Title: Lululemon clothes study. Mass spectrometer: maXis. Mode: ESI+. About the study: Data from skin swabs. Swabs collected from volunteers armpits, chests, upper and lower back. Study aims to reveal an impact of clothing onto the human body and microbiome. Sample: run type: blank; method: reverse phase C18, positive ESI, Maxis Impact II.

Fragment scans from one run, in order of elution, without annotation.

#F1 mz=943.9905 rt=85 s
MZ,rel_int
943.997,100
941.464,9
940.969,11
908.564,8
878.710,6
821.045,10
808.862,6
778.156,8
740.226,8
724.683,5
677.989,7
584.793,9
403.874,5
338.828,9

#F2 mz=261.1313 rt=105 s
MZ,rel_int
261.130,100
257.060,18
213.929,20

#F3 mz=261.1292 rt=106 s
MZ,rel_int
261.129,100
227.165,8
217.078,7
215.903,9
207.107,11
203.021,13
185.904,9
126.095,11
112.088,9
84.957,11

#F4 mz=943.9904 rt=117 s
MZ,rel_int
943.992,100
941.501,11
940.988,18
901.974,15
764.303,9
762.746,10
565.952,11
517.787,25
367.997,29
362.934,15
355.093,10
348.839,11
223.099,12

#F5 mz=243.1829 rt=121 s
MZ,rel_int
243.184,100
218.071,26
216.070,17
207.136,20
188.974,16
183.105,19
128.102,12
123.120,55
107.087,21
102.093,77
101.021,22
93.070,16

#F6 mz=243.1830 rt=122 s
MZ,rel_int
243.182,100
225.111,7
216.963,9
209.072,14
188.127,9
184.162,12
182.087,7
181.779,6
167.146,14
139.077,14
124.117,11
123.145,18
123.115,22
102.113,13
102.092,39
95.083,14

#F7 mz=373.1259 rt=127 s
MZ,rel_int
373.125,100
357.887,22
343.722,28
338.873,11
331.149,12
308.876,18
307.153,14
305.160,12
300.879,11
288.930,15
263.964,12
219.025,26
175.973,18
171.098,28

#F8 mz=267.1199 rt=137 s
MZ,rel_int
267.117,100
257.012,21
251.187,25
250.915,12
245.048,29
238.130,17
235.088,15
232.060,27
223.055,21
209.124,21
203.032,22
185.083,13
181.086,26
179.106,16
167.974,15
154.061,29
130.964,23
110.977,15

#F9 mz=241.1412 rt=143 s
MZ,rel_int
241.139,100
225.117,12
223.176,14
222.980,9
209.182,28
205.083,19
204.864,17
200.123,20
196.078,14
187.990,16
81.071,20

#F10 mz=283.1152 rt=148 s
MZ,rel_int
283.117,100
281.117,7
270.098,12
267.160,8
266.149,14
265.148,6
244.061,6
242.917,9
239.882,9
237.872,8
231.132,8
223.140,17
223.024,9
202.896,8
201.110,13
199.101,11
189.906,11
181.036,10

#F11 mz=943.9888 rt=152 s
MZ,rel_int
943.997,100
875.309,17
849.234,18
781.260,17
502.821,28
498.476,25
497.165,22
491.167,20
481.103,19
480.466,20
469.019,20
431.044,17
418.896,32
391.064,17
359.147,17
247.126,17
170.843,24
163.075,38

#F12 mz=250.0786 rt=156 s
MZ,rel_int
250.076,100
242.064,35
237.034,30
231.017,23
230.936,21
219.031,21
219.001,24
206.034,21
203.921,36
196.028,21
194.945,24
193.059,56
185.039,25
152.982,25
118.992,29
115.041,26
107.049,36
87.046,22

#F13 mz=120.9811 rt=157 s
MZ,rel_int
120.979,17
102.011,19
90.984,8
84.959,100

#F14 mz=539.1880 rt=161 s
MZ,rel_int
539.189,100
497.099,18
480.483,19
428.501,27
422.995,19
403.067,25
362.988,20
348.999,21
343.131,19
321.137,19
307.237,19
307.127,23
299.047,19
279.064,22
257.137,16
255.119,18
181.050,20
97.046,18

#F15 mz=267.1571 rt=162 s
MZ,rel_int
267.155,100
255.963,8
251.158,9
250.077,8
249.152,11
249.105,8
237.102,8
231.127,9
230.897,9
230.117,9
215.131,8
208.083,8
189.139,12
188.064,9
156.974,10
145.051,8
141.087,8
105.036,10

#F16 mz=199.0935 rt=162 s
MZ,rel_int
199.095,100
184.103,15
183.091,15
182.104,20
159.967,12
141.090,20

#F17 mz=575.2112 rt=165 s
MZ,rel_int
575.208,100
544.130,31
513.103,29
493.124,28
489.147,28
483.049,36
449.196,25
425.086,28
404.985,25
403.195,41
369.229,25
341.138,25
332.985,32
295.147,28
253.005,27
221.110,31
194.018,25
167.069,25

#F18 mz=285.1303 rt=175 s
MZ,rel_int
285.132,100
273.971,11
267.159,13
257.066,6
255.055,16
236.079,9
233.117,9
215.058,8
212.081,9
211.073,9
209.049,10
207.116,8
197.098,13
191.110,7
189.007,7
155.071,14
143.069,8
105.075,16

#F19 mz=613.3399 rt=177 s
MZ,rel_int
613.341,100
611.275,13
609.233,12
596.734,17
574.795,12
569.080,14
568.054,12
531.080,17
457.178,14
434.930,17
426.742,12
410.852,13
382.209,14
343.108,14
337.111,14
332.868,13
322.991,13
221.098,17

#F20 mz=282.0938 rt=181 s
MZ,rel_int
263.081,35
245.182,14
245.138,100
245.069,36
237.117,14
228.135,14
228.037,26
227.126,51
227.061,28
205.132,15
189.112,34
189.044,14
183.110,13
175.020,15
163.075,15
155.935,19
125.099,13
107.085,27

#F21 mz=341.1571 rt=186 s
MZ,rel_int
341.158,100
328.115,24
323.180,19
316.092,14
310.085,23
309.173,18
308.158,15
291.107,15
286.049,20
272.009,15
247.100,14
209.046,17
193.075,14
181.061,19
145.053,16
123.050,16
121.054,14
119.097,14

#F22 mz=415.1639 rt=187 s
MZ,rel_int
415.166,100
366.924,16
320.137,17
320.084,16
312.163,16
285.177,16
263.083,61
263.047,17
253.106,17
246.043,16
245.068,76
227.129,16
227.059,33
209.048,25
189.105,16
183.102,16
173.036,18
140.112,17

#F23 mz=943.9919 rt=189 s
MZ,rel_int
943.992,100
873.170,9
727.436,9
699.079,11
661.155,11
642.193,11
639.138,9
603.109,10
533.147,9
491.837,15
488.162,10
483.674,11
480.474,11
416.446,11
412.072,12
387.072,14
372.896,11
279.103,10

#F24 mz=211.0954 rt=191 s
MZ,rel_int
211.093,100
177.086,21
149.064,30
143.997,12
143.100,18
140.032,21
135.104,22
94.023,13

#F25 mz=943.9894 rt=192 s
MZ,rel_int
944.001,100
892.549,15
869.186,13
740.222,10
730.835,16
674.929,13
567.082,11
502.615,10
413.991,12
385.167,13
377.115,11
371.206,9
365.218,12
352.868,9
302.106,16
299.085,12
253.040,20
181.041,11

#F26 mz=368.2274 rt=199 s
MZ,rel_int
366.223,54
360.877,59
352.202,84
351.210,91
349.203,48
347.093,43
335.140,43
320.202,48
320.067,59
315.172,48
309.180,46
271.136,41
233.068,61
209.120,54
185.904,48
115.061,50
113.060,100
109.064,75

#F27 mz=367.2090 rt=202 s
MZ,rel_int
367.207,100
348.999,12
347.071,13
328.075,12
321.683,18
303.118,15
293.013,12
281.277,13
251.130,40
227.147,15
224.135,13
206.987,15
193.078,12
182.927,14
181.039,15
167.108,13
162.047,12
110.054,12

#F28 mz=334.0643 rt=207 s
MZ,rel_int
330.863,42
315.141,62
315.021,45
314.145,47
303.124,47
294.082,77
288.098,51
284.886,55
281.227,58
273.049,58
266.949,58
261.112,47
243.110,64
167.068,100
161.090,60
159.105,49
149.057,42
137.061,45

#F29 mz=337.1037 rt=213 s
MZ,rel_int
337.103,100
335.180,25
335.140,17
317.173,18
311.007,16
296.909,25
291.053,24
290.900,25
263.120,25
258.876,23
253.189,27
243.147,19
239.148,31
226.101,29
214.037,19
208.005,20
185.131,17
111.076,29

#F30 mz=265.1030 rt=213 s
MZ,rel_int
256.048,100
255.103,74
248.935,64
247.086,62
237.952,31
237.080,87
237.056,56
229.072,77
215.078,46
207.093,72
191.003,46
175.062,62
164.806,80
137.055,64
127.146,15
77.045,15

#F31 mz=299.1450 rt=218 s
MZ,rel_int
299.146,100
297.166,23
293.098,9
283.040,11
281.137,11
278.020,19
269.029,9
255.962,16
239.123,15
239.080,9
211.026,21
197.100,18
123.045,16
119.081,19
99.034,19

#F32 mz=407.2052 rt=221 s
MZ,rel_int
407.206,100
405.252,19
396.699,31
390.338,20
366.905,25
355.228,23
337.224,28
316.981,19
311.105,18
303.315,21
267.085,18
252.125,22
251.124,33
249.145,21
233.117,17
214.124,24
213.111,18
103.039,29

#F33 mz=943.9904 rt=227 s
MZ,rel_int
943.986,100
911.179,14
899.913,14
887.630,13
836.751,11
834.644,15
822.280,12
627.182,12
609.185,12
512.986,13
491.153,12
453.134,11
434.138,15
379.036,13
362.134,12
339.118,11
257.105,12
255.062,16

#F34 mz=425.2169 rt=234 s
MZ,rel_int
425.216,100
423.198,30
421.071,24
418.077,21
390.901,29
386.211,25
373.242,23
319.020,21
267.089,19
245.060,28
242.278,17
227.123,23
209.079,41
194.037,19
190.126,26
167.066,17
160.106,19
125.144,24

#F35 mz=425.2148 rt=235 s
MZ,rel_int
425.214,100
423.233,11
417.365,14
379.035,10
371.256,11
368.888,13
367.184,14
299.109,10
289.726,10
285.074,13
273.038,12
239.096,13
227.129,10
210.087,18
191.072,13
188.045,17
171.116,11
137.062,12

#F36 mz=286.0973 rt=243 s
MZ,rel_int
286.093,38
268.174,15
268.057,19
264.084,17
263.080,100
258.967,20
255.014,19
245.139,19
245.072,48
244.095,16
227.058,22
219.093,24
197.056,22
173.016,16
165.055,13
150.048,22
137.088,16
113.060,25

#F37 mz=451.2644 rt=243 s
MZ,rel_int
451.264,100
449.248,45
449.213,29
448.719,26
430.759,21
412.085,21
393.222,29
336.187,28
311.166,24
310.087,22
281.144,22
267.118,25
247.094,34
240.086,21
207.065,44
168.036,29
159.062,22
109.097,23

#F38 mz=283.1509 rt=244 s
MZ,rel_int
283.153,100
265.150,14
263.903,15
263.085,18
246.075,8
233.875,12
230.927,19
229.884,10
221.116,17
201.048,10
179.218,6
151.045,4

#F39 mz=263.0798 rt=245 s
MZ,rel_int
263.079,100
261.112,25
250.102,22
247.135,12
246.078,15
245.073,15
227.067,22
219.092,72
214.218,39
201.082,14
200.067,7
199.099,19
165.065,23
162.100,20
153.084,21
113.064,13

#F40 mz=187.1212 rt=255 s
MZ,rel_int
187.122,100
184.996,11
175.071,26
174.102,6
171.143,13
163.964,9
159.092,8
113.094,12

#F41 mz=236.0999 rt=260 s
MZ,rel_int
236.099,100
234.295,25
231.058,25
229.063,26
228.058,21
227.060,35
224.117,24
209.051,33
207.054,23
190.033,19
189.114,25
176.041,23
153.091,20
153.027,35
126.097,19
125.090,24
101.096,21
83.086,25

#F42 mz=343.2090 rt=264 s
MZ,rel_int
343.208,100
335.049,20
323.317,16
320.124,20
292.114,23
289.852,16
281.083,20
252.154,15
251.045,16
245.104,21
221.072,13
211.131,16
199.113,13
183.140,16
173.097,15
159.001,15
149.135,13
147.116,23

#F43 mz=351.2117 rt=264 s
MZ,rel_int
351.211,100
349.688,19
349.193,17
349.129,16
333.211,14
329.885,16
309.237,12
309.167,13
282.933,12
249.146,17
237.108,13
235.168,11
220.936,20
217.078,14
216.919,20
179.104,14
158.061,14
102.063,17

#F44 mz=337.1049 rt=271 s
MZ,rel_int
337.105,100
335.216,22
335.184,41
335.147,28
323.160,22
321.383,38
318.882,27
317.131,32
309.906,19
308.932,28
249.067,31
237.068,19
220.933,25
207.102,21
199.099,21
189.106,30
180.075,31
100.075,30

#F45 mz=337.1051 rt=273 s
MZ,rel_int
337.105,100
321.133,20
319.184,23
317.226,25
305.177,30
289.177,19
278.156,23
270.075,18
262.155,20
261.060,34
247.044,23
229.078,19
203.086,18
173.152,34
167.074,19
157.106,30
107.080,30
97.064,22

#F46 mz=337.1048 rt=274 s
MZ,rel_int
337.105,100
335.223,20
335.143,19
333.217,15
328.674,28
306.162,29
305.166,25
287.162,8
287.111,12
285.094,19
277.041,9
274.887,15
261.188,23
259.110,26
212.075,24
195.070,12
109.064,21
83.022,25

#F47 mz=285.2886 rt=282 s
MZ,rel_int
282.922,17
269.169,20
267.167,11
266.952,23
265.902,18
262.923,21
261.044,14
249.224,25
249.186,23
241.244,25
240.295,27
240.232,100
237.040,11
226.047,16
216.934,19
163.151,20

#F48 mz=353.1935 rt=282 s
MZ,rel_int
353.191,100
351.238,24
351.205,21
337.221,22
337.188,38
329.155,23
318.202,25
307.181,21
305.072,23
299.119,21
272.890,31
241.123,25
241.068,22
227.039,31
195.089,32
167.102,23
165.093,28
153.110,25

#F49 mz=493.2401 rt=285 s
MZ,rel_int
493.239,100
491.309,21
473.268,23
473.203,21
469.092,35
463.240,23
452.116,32
410.066,26
322.873,25
313.689,21
309.142,21
287.145,32
253.106,30
245.026,36
234.155,26
183.107,25
168.082,29
167.069,29

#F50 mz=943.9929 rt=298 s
MZ,rel_int
943.993,100
876.022,21
854.064,16
832.965,15
825.435,22
824.057,15
785.000,19
655.535,19
616.397,33
591.289,26
576.047,17
491.290,16
463.185,16
460.143,19
377.193,19
321.108,14
300.112,16
181.049,17

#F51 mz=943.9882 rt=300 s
MZ,rel_int
943.996,100
940.468,18
855.465,16
819.791,16
793.817,21
715.055,18
711.406,18
705.115,17
678.855,28
646.383,18
571.053,16
564.528,17
509.217,19
474.659,22
436.951,17
436.231,18
430.997,22
411.211,17

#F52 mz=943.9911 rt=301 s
MZ,rel_int
943.990,100
941.000,16
940.511,16
939.937,12
917.832,17
907.436,13
906.477,12
884.031,15
871.841,12
862.791,12
844.672,12
838.208,14
808.421,22
759.251,15
625.821,12
624.163,14
575.401,13
358.177,12

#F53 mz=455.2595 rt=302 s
MZ,rel_int
455.262,100
453.275,20
453.177,19
437.321,20
437.260,24
389.851,23
367.390,17
366.360,18
341.193,19
305.177,18
303.041,23
295.151,16
286.107,25
245.141,21
219.172,16
151.038,16
149.062,16
143.112,22

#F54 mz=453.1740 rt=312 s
MZ,rel_int
451.338,34
451.287,27
451.220,100
436.352,45
422.835,61
417.312,43
415.078,34
399.178,23
391.221,50
367.177,32
355.236,32
292.172,41
229.015,43
216.914,66
205.038,45
193.012,34
189.120,66
97.064,73

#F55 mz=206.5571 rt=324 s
MZ,rel_int
205.018,10
197.008,17
195.053,26
179.000,27
161.978,15
161.097,19
161.009,14
106.026,26
105.034,100

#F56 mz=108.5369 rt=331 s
MZ,rel_int
106.531,14
99.532,30
99.018,33
98.512,100
90.525,20
87.005,36

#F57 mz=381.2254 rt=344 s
MZ,rel_int
381.228,100
379.237,14
379.185,20
363.249,18
327.899,15
306.166,17
301.172,16
295.908,14
283.915,16
275.182,16
271.163,14
247.041,16
245.073,14
225.889,23
217.069,15
213.042,15
211.116,15
82.946,20

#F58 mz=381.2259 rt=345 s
MZ,rel_int
381.229,100
379.247,31
372.781,23
367.329,23
365.172,20
361.236,23
360.654,23
357.190,32
352.864,23
350.187,36
345.152,32
334.972,29
290.126,22
231.024,26
223.170,22
197.030,22
165.129,28
97.103,23

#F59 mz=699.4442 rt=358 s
MZ,rel_int
699.442,100
697.367,14
681.414,13
673.305,13
671.224,16
641.376,12
590.804,14
478.296,14
468.971,12
467.330,12
424.191,12
407.127,13
380.180,12
372.704,13
367.768,14
323.235,15
278.196,13
212.063,13

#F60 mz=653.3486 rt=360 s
MZ,rel_int
653.350,100
620.200,27
588.749,33
522.233,30
519.288,25
439.323,25
419.850,36
417.251,33
415.244,28
415.179,32
357.202,25
337.108,28
314.840,33
270.196,25
269.156,32
262.100,35
227.120,28
95.090,26

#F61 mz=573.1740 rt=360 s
MZ,rel_int
573.175,100
555.298,17
553.221,19
537.003,19
531.136,15
523.599,22
473.116,15
460.108,21
381.099,23
370.079,18
299.150,20
277.861,19
277.111,15
263.088,14
234.094,14
233.096,15
227.054,23
189.111,19

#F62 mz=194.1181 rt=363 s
MZ,rel_int
194.120,100
188.802,5
176.978,23
169.959,19
167.025,17
156.944,24
134.013,31
108.997,12

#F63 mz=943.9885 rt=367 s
MZ,rel_int
943.995,100
927.202,28
885.530,20
841.890,23
831.734,19
824.502,21
735.266,21
731.470,23
611.343,29
545.198,19
544.570,20
521.654,25
520.055,25
471.208,20
433.229,26
405.236,26
393.196,31
189.114,23

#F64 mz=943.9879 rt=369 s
MZ,rel_int
943.988,100
940.981,21
940.511,21
899.009,20
898.532,20
845.094,20
820.395,29
777.417,21
734.748,24
630.262,19
603.309,24
584.326,23
491.263,28
421.238,21
375.183,28
335.216,20
308.907,21
291.114,23

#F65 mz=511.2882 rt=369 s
MZ,rel_int
511.288,100
507.497,19
459.996,15
458.874,19
455.164,18
442.982,15
423.194,16
412.226,17
363.222,15
331.725,17
273.170,15
251.190,21
245.076,16
239.127,31
235.201,20
197.125,15
197.050,15
195.098,15

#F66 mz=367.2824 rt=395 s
MZ,rel_int
367.283,100
365.268,11
365.240,22
365.150,9
333.185,10
318.213,18
313.915,9
307.066,13
300.872,10
289.089,12
238.093,9
213.129,13
204.069,3
157.104,10

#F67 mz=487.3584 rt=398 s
MZ,rel_int
487.362,100
454.126,19
425.336,14
403.203,16
401.099,28
365.142,14
361.858,16
351.127,16
335.195,11
332.219,11
315.063,21
313.055,11
299.202,22
284.842,13
275.083,15
249.184,15
207.174,14
123.105,13

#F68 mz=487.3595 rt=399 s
MZ,rel_int
487.362,100
485.303,13
471.311,17
431.776,10
423.183,11
418.766,13
412.886,12
406.826,12
397.326,10
387.272,15
329.180,15
289.252,10
277.058,10
274.135,13
266.858,11
248.992,12
117.089,11
95.088,12

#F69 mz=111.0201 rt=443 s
MZ,rel_int
109.018,100
104.948,86
102.966,97
99.056,38
98.943,84

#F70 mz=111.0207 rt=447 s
MZ,rel_int
111.021,65
108.898,70
101.012,65
99.860,20
98.964,100
88.028,92
88.007,88

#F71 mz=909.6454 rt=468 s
MZ,rel_int
909.645,100
905.617,18
826.497,27
566.701,15
527.350,20
505.363,16
483.341,15
464.715,27
446.771,17
284.814,17
242.107,23
231.114,18
217.077,17
201.019,16
191.909,19
167.069,16
133.099,17
101.025,14

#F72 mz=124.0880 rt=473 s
MZ,rel_int
124.086,100
124.036,19
123.972,20

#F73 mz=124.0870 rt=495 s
MZ,rel_int
124.510,7
124.087,100
124.035,19
123.087,22

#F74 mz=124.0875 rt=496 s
MZ,rel_int
124.085,100
107.062,17
